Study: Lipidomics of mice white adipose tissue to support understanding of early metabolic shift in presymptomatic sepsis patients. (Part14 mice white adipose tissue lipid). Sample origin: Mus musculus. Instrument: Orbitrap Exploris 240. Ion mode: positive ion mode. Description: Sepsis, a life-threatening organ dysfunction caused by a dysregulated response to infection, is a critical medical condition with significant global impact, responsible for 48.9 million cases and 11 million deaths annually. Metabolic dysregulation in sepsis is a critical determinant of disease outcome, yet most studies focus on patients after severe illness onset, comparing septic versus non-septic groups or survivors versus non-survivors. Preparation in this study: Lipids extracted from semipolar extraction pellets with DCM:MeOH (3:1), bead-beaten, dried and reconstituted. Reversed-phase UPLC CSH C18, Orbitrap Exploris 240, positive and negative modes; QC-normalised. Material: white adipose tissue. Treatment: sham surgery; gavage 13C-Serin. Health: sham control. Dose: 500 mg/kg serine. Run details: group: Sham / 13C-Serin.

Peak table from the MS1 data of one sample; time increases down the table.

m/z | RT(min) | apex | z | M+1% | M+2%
577.481 | 13.75 | 8.4e5 | - | - | -
555.498 | 13.75 | 7.8e5 | - | - | -
760.644 | 13.76 | 6.5e6 | 1 | 54 | -
1353.206 | 13.76 | 6.4e6 | 1 | 98 | 76
1297.144 | 13.76 | 4.7e6 | 1 | 107 | 96
1352.206 | 13.76 | 4.6e6 | - | - | -
1296.143 | 13.76 | 3.6e6 | - | - | -
667.528 | 13.76 | 2.8e6 | 1 | 39 | -
892.680 | 13.76 | 2.2e6 | 1 | 61 | -
744.615 | 13.76 | 1.9e6 | - | - | -
709.541 | 13.76 | 1.4e6 | - | - | -
704.619 | 13.76 | 1.1e6 | - | - | -
677.512 | 13.76 | 1.0e6 | - | - | -
978.354 | 13.76 | 9.3e5 | - | - | -
676.588 | 13.76 | 9.2e5 | - | - | -
964.329 | 13.76 | 7.6e5 | - | - | -
739.526 | 13.77 | 7.0e6 | - | - | -
707.620 | 13.77 | 2.7e6 | - | - | -
721.539 | 13.77 | 2.4e6 | 1 | 53 | -
729.600 | 13.77 | 2.1e6 | - | - | -
804.707 | 13.77 | 1.1e6 | 1 | 56 | -
653.512 | 13.77 | 1.1e6 | 1 | 66 | -
1284.275 | 13.77 | 8.9e5 | - | - | -
690.604 | 13.77 | 7.5e5 | - | - | -
980.333 | 13.78 | 5.1e6 | 1 | 99 | 84
866.663 | 13.78 | 4.6e6 | 1 | 55 | -
690.567 | 13.78 | 3.1e6 | 1 | 51 | -
817.684 | 13.78 | 2.8e6 | 1 | 72 | 23
952.301 | 13.78 | 1.8e6 | 1 | 92 | 75
1448.158 | 13.78 | 1.5e6 | 1 | 72 | 53
1446.159 | 13.78 | 8.1e5 | 1 | 115 | -
766.692 | 13.78 | 7.6e5 | - | - | -
1191.315 | 13.80 | 3.8e6 | - | - | -
688.611 | 13.80 | 2.0e6 | - | - | -
889.232 | 13.80 | 2.0e6 | 1 | 73 | 90
1133.275 | 13.80 | 1.2e6 | - | - | -
539.503 | 13.80 | 1.1e6 | 1 | 40 | -
653.570 | 13.80 | 8.9e5 | - | - | -
643.527 | 13.81 | 5.9e6 | 1 | 37 | 9
726.603 | 13.81 | 5.7e6 | 1 | 44 | -
644.562 | 13.81 | 2.9e6 | 1 | 40 | -
740.620 | 13.81 | 2.4e6 | 1 | 54 | -
1194.315 | 13.81 | 1.5e6 | - | - | -
339.289 | 13.81 | 1.4e6 | - | - | -
659.502 | 13.81 | 1.3e6 | 1 | 28 | -
556.530 | 13.81 | 1.2e6 | 1 | 49 | -
612.592 | 13.82 | 1.3e6 | - | - | -
1012.726 | 13.82 | 1.2e6 | - | - | -
1011.721 | 13.82 | 1.2e6 | - | - | -
754.601 | 13.82 | 9.7e5 | - | - | -
481.462 | 13.83 | 5.3e6 | 1 | 33 | -
802.693 | 13.83 | 2.9e6 | 1 | 55 | -
868.678 | 13.83 | 2.6e6 | 1 | 50 | 14
1058.256 | 13.83 | 2.4e6 | 1 | 100 | 88
751.587 | 13.83 | 1.9e6 | 1 | 49 | -
679.570 | 13.83 | 1.8e6 | - | - | -
848.718 | 13.83 | 1.1e6 | - | - | -
1115.319 | 13.83 | 1.0e6 | - | - | -
683.524 | 13.83 | 8.4e5 | - | - | -
1114.319 | 13.83 | 8.1e5 | - | - | -
652.620 | 13.84 | 1.7e6 | 1 | 47 | -
822.661 | 13.84 | 1.6e6 | 1 | 51 | -
688.586 | 13.84 | 1.5e6 | - | - | -
431.316 | 13.84 | 1.0e6 | - | - | -
688.622 | 13.84 | 8.7e5 | - | - | -
634.541 | 13.85 | 6.1e6 | 1 | 42 | -
598.541 | 13.85 | 4.2e6 | 1 | 42 | 9
666.639 | 13.85 | 3.9e6 | 1 | 46 | -
678.603 | 13.85 | 3.9e6 | 1 | 49 | -
761.649 | 13.85 | 3.3e6 | - | - | -
790.692 | 13.85 | 2.2e6 | 1 | 50 | -
753.599 | 13.85 | 1.4e6 | - | - | -
620.598 | 13.85 | 1.1e6 | - | - | -
1142.222 | 13.85 | 1.0e6 | 1 | 98 | 102
810.682 | 13.86 | 6.0e6 | 1 | 62 | 19
643.470 | 13.86 | 4.9e6 | 1 | 42 | 10
365.269 | 13.86 | 4.8e6 | 1 | 27 | -
905.680 | 13.86 | 2.9e6 | 1 | 69 | 27
203.179 | 13.86 | 2.7e6 | - | - | -
240.269 | 13.86 | 2.5e6 | - | - | -
1086.160 | 13.86 | 2.3e6 | 1 | 106 | 103
1264.205 | 13.86 | 2.1e6 | 1 | 113 | 95
832.663 | 13.86 | 2.0e6 | 1 | 56 | -
739.586 | 13.86 | 1.9e6 | 1 | 60 | -
605.515 | 13.86 | 1.7e6 | 1 | 44 | -
927.662 | 13.86 | 1.6e6 | 1 | 67 | -
1205.240 | 13.86 | 1.3e6 | 1 | 76 | -
594.582 | 13.86 | 1.2e6 | - | - | -
1278.220 | 13.86 | 1.1e6 | 1 | 101 | -
1204.237 | 13.86 | 1.0e6 | - | - | -
536.504 | 13.86 | 7.8e5 | - | - | -
815.700 | 13.87 | 5.7e6 | 1 | 53 | 17
519.477 | 13.87 | 3.9e6 | 1 | 37 | -
672.590 | 13.87 | 3.5e6 | 1 | 46 | -
581.514 | 13.87 | 8.5e5 | - | - | -
541.459 | 13.87 | 8.4e5 | - | - | -
713.512 | 13.88 | 5.8e6 | 1 | 52 | -
741.600 | 13.88 | 3.0e6 | 1 | 61 | -
1445.383 | 13.88 | 2.8e6 | 1 | 102 | 74
792.708 | 13.88 | 2.3e6 | 1 | 55 | -
1444.382 | 13.88 | 2.0e6 | - | - | -
1268.266 | 13.88 | 1.6e6 | - | - | -
603.496 | 13.88 | 1.3e6 | - | - | -
800.612 | 13.88 | 1.2e6 | - | - | -
801.619 | 13.88 | 1.1e6 | - | - | -
1285.273 | 13.88 | 8.7e5 | 1 | 102 | -
654.602 | 13.88 | 8.3e5 | 1 | 55 | -
628.550 | 13.88 | 7.9e5 | - | - | -
784.670 | 13.89 | 3.0e6 | 1 | 51 | -
1083.257 | 13.89 | 2.4e6 | 1 | 93 | 59
624.592 | 13.89 | 1.4e6 | 1 | 49 | -
806.648 | 13.89 | 1.1e6 | - | - | -
606.582 | 13.89 | 1.1e6 | 1 | 45 | -
774.601 | 13.89 | 9.3e5 | - | - | -
1323.324 | 13.89 | 8.8e5 | - | - | -
756.613 | 13.90 | 6.2e6 | 1 | 62 | -
664.624 | 13.90 | 4.0e6 | 1 | 48 | -
789.684 | 13.90 | 2.4e6 | - | - | -
1082.255 | 13.90 | 2.1e6 | - | - | -
582.546 | 13.90 | 1.6e6 | 1 | 38 | -
669.543 | 13.90 | 1.5e6 | 1 | 69 | -
761.568 | 13.90 | 1.5e6 | 1 | 48 | -
565.519 | 13.90 | 1.2e6 | - | - | -
715.584 | 13.90 | 9.6e5 | - | - | -
708.613 | 13.92 | 5.7e6 | 1 | 44 | -
701.512 | 13.92 | 5.5e6 | 1 | 48 | 17
646.577 | 13.92 | 2.6e6 | - | - | -
723.633 | 13.92 | 2.5e6 | - | - | -
672.557 | 13.92 | 2.5e6 | - | - | -
710.628 | 13.92 | 2.0e6 | 1 | 53 | -
698.255 | 13.92 | 1.6e6 | 1 | 70 | -
629.551 | 13.92 | 1.2e6 | - | - | -
628.603 | 13.93 | 1.3e6 | 1 | 52 | -
719.702 | 13.93 | 8.8e5 | - | - | -
646.613 | 13.94 | 4.3e6 | 1 | 50 | -
668.593 | 13.94 | 1.4e6 | - | - | -
849.681 | 13.94 | 1.0e6 | - | - | -
848.677 | 13.94 | 9.1e5 | - | - | -
800.678 | 13.94 | 8.2e5 | - | - | -
1221.532 | 13.95 | 4.3e6 | - | - | -
1221.162 | 13.95 | 4.3e6 | 1 | 93 | 67
1221.199 | 13.95 | 4.0e6 | - | - | -
1241.273 | 13.95 | 3.8e6 | 1 | 108 | -
1261.373 | 13.95 | 3.8e6 | - | - | -
698.605 | 13.95 | 2.8e6 | 1 | 44 | -
203.086 | 13.95 | 2.2e6 | - | - | -
1134.346 | 13.95 | 2.1e6 | - | - | -
299.062 | 13.95 | 1.8e6 | - | - | -
722.528 | 13.95 | 1.7e6 | - | - | -
824.616 | 13.95 | 1.6e6 | - | - | -
1224.197 | 13.95 | 1.6e6 | - | - | -
658.614 | 13.95 | 1.6e6 | - | - | -
268.978 | 13.95 | 1.5e6 | - | - | -
827.700 | 13.95 | 1.2e6 | 1 | 77 | -
1310.196 | 13.95 | 1.1e6 | 1 | 119 | 108
1208.320 | 13.95 | 1.1e6 | - | - | -
1190.314 | 13.96 | 5.5e6 | 1 | 102 | 108
1077.286 | 13.96 | 5.0e6 | 1 | 61 | -
676.624 | 13.96 | 4.9e6 | 1 | 60 | -
1118.241 | 13.96 | 2.8e6 | 1 | 72 | 45
1173.307 | 13.96 | 2.7e6 | 1 | 75 | 69
1247.357 | 13.96 | 2.4e6 | - | - | -
1187.305 | 13.96 | 2.2e6 | 1 | 60 | -
655.528 | 13.96 | 2.2e6 | 1 | 49 | -
1117.243 | 13.96 | 2.1e6 | - | - | -
1221.492 | 13.96 | 2.0e6 | - | - | -
1172.305 | 13.96 | 2.0e6 | - | - | -
1116.243 | 13.96 | 1.9e6 | - | - | -
1224.528 | 13.96 | 1.7e6 | - | - | -
355.070 | 13.96 | 1.7e6 | - | - | -
1185.310 | 13.96 | 1.5e6 | 1 | 101 | -
620.597 | 13.96 | 1.5e6 | 1 | 35 | -
1206.324 | 13.96 | 1.2e6 | - | - | -
1368.261 | 13.96 | 1.2e6 | 1 | 58 | -
659.617 | 13.96 | 1.1e6 | - | - | -
285.010 | 13.96 | 9.9e5 | - | - | -
227.451 | 13.96 | 8.9e5 | - | - | -
1342.335 | 13.96 | 8.3e5 | - | - | -
685.436 | 13.96 | 7.6e5 | - | - | -
1135.254 | 13.97 | 6.5e6 | 1 | 84 | 61
774.635 | 13.97 | 1.8e6 | - | - | -
359.028 | 13.97 | 1.7e6 | 1 | 32 | -
764.677 | 13.97 | 1.1e6 | 1 | 67 | -
691.528 | 13.98 | 4.3e6 | 1 | 48 | 13
589.480 | 13.98 | 1.9e6 | - | - | -
706.635 | 13.98 | 1.6e6 | 1 | 59 | -
707.501 | 13.98 | 1.6e6 | - | - | -
963.251 | 13.98 | 1.0e6 | - | - | -
728.618 | 13.98 | 9.2e5 | - | - | -
823.667 | 13.98 | 7.8e5 | - | - | -
1237.177 | 13.99 | 5.8e6 | - | - | -
1239.176 | 13.99 | 5.6e6 | 1 | 50 | -
1294.238 | 13.99 | 5.3e6 | 1 | 73 | 58
907.696 | 13.99 | 5.1e6 | 1 | 74 | 28
1236.176 | 13.99 | 4.4e6 | - | - | -
1068.365 | 13.99 | 3.6e6 | 1 | 72 | 63
1292.239 | 13.99 | 3.6e6 | - | - | -
1382.291 | 13.99 | 2.4e6 | - | - | -
584.525 | 13.99 | 2.1e6 | 1 | 44 | -
714.604 | 13.99 | 1.8e6 | 1 | 47 | -
